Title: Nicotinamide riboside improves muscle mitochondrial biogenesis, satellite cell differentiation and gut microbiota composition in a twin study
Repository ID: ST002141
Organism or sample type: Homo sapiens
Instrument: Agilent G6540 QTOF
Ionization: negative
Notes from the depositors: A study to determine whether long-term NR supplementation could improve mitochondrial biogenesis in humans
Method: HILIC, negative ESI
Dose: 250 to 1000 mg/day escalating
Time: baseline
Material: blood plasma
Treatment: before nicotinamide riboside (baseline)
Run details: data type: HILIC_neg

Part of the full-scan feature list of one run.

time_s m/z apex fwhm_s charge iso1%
145 732.997 8.5e2 5 - -
145 496.995 8.4e2 15 - -
146 522.999 1.0e3 24 - -
146 688.997 9.8e2 46 - -
146 423.003 9.4e2 6 - -
146 630.997 8.6e2 6 - -
146 719.003 8.3e2 19 - -
146 626.994 8.0e2 13 - -
147 590.996 1.1e3 57 - -
147 316.986 1.0e3 6 - -
147 713.009 9.3e2 7 - -
147 228.991 8.7e2 47 - -
147 578.997 8.4e2 8 - -
147 341.001 1.3e3 20 - -
147 456.997 1.0e3 8 - -
147 504.992 1.0e3 3 - -
147 632.993 1.0e3 4 - -
147 306.998 9.6e2 20 - -
147 763.004 9.5e2 35 - -
147 588.991 9.3e2 6 - -
147 603.000 9.3e2 24 - -
147 404.997 9.1e2 23 - -
147 378.996 8.6e2 17 - -
148 741.009 1.1e3 10 - -
148 477.000 9.2e2 4 - -
148 461.001 9.0e2 6 - -
148 524.996 8.6e2 14 - -
148 616.991 8.4e2 4 - -
148 680.997 8.2e2 7 - -
148 556.994 8.0e2 13 - -
148 446.997 7.9e2 5 - -
149 490.995 1.2e3 33 - -
149 480.993 1.0e3 15 - -
149 250.990 8.1e2 7 - -
149 230.989 1.0e3 27 - -
149 382.997 1.0e3 15 - -
149 576.999 8.3e2 18 - -
149 610.996 8.3e2 7 - -
149 426.993 8.1e2 9 - -
149 336.995 7.9e2 5 - -
